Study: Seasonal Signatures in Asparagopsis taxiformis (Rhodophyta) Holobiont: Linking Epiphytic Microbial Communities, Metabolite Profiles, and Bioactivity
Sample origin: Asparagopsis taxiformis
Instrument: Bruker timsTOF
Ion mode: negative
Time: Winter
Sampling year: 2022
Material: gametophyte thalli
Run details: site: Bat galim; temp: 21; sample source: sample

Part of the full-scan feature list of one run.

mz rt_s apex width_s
426.8418 751 1.2e3 25
291.8962 754 1.6e3 19
304.9016 756 1.4e3 16
330.8801 761 1.8e3 48
158.9443 764 1.3e3 15
246.9299 773 1.3e3 9
376.9073 774 1.4e3 15
452.8132 775 1.1e3 10
255.2333 777 1.4e3 50
364.8745 779 1.1e3 9
224.9162 781 2.1e3 82
176.9363 785 1.6e3 26
201.0258 787 2.3e3 51
260.8927 789 1.4e3 12
452.8130 794 1.2e3 19
142.9962 798 1.3e3 16
718.3177 806 1.3e3 7
452.8132 807 1.1e3 9
330.8793 809 1.1e3 7
262.9078 810 1.9e3 33
291.8965 812 2.3e3 29
308.8851 812 1.3e3 7
142.9963 812 1.3e3 14
417.8577 813 2.0e3 16
410.8266 814 1.3e3 6
344.8783 815 2.8e3 26
246.9304 815 1.8e3 55
347.8870 816 1.7e3 24
397.8610 816 1.6e3 19
540.8128 816 1.2e3 5
364.8746 817 2.4e3 35
310.9357 817 1.7e3 36
311.8929 817 1.6e3 31
500.8160 818 2.4e3 43
306.8982 818 1.7e3 37
522.8067 818 1.4e3 6
195.9066 818 1.2e3 6
367.8838 819 1.4e3 10
458.8289 819 1.3e3 28
546.8260 820 1.4e3 19
118.9520 821 1.7e3 35
116.9507 821 1.4e3 21
343.0635 821 1.4e3 5
407.0174 823 2.0e3 7
156.9435 823 1.9e3 61
512.9815 823 1.7e3 7
341.0453 823 1.5e3 5
184.9682 823 1.4e3 11
321.0811 823 1.3e3 5
246.9429 825 1.4e3 32
416.9005 826 1.2e3 20
166.9576 827 2.1e3 51
352.8638 830 2.6e3 51
612.7977 830 1.9e3 26
506.8333 831 2.8e3 36
456.8352 831 2.2e3 36
376.9073 831 1.8e3 38
417.8574 832 1.3e3 6
180.9264 832 1.2e3 10
209.1551 835 2.4e3 5
178.9034 836 1.3e3 22
286.8913 837 2.2e3 38
114.9342 838 2.1e3 53
244.8752 838 1.9e3 41
206.1553 839 2.5e3 5
138.9106 839 1.5e3 23
171.1393 840 2.2e3 5
392.8561 841 1.6e3 17
271.2292 844 1.8e3 4
261.0604 844 1.2e3 10
180.9263 847 1.7e3 14
339.2008 849 2.5e3 6
221.0674 849 1.1e3 12
236.1057 852 1.1e3 9
327.1800 857 1.4e3 19
443.1419 861 1.7e3 32
775.5368 862 2.4e3 45
821.5422 862 1.8e3 20
677.5499 863 2.4e3 27
156.9550 863 1.7e3 28
836.5610 864 2.5e3 38
419.1520 864 2.2e3 24
469.2393 864 1.5e3 40
475.3856 864 1.4e3 14
184.8637 866 2.2e3 31
343.2676 866 1.6e3 30
449.2944 866 1.6e3 22
367.1640 866 1.3e3 20
366.1661 867 2.5e3 38
453.2711 868 2.5e3 28
446.2413 868 1.4e3 14
701.5946 869 1.8e3 26
312.2914 870 2.7e3 30
213.1864 870 2.7e3 6
641.5735 870 1.7e3 28
240.0791 870 1.3e3 29
468.2891 871 1.7e3 30
520.3933 871 1.2e3 10
726.6266 871 1.1e3 10
467.2319 872 2.4e3 36
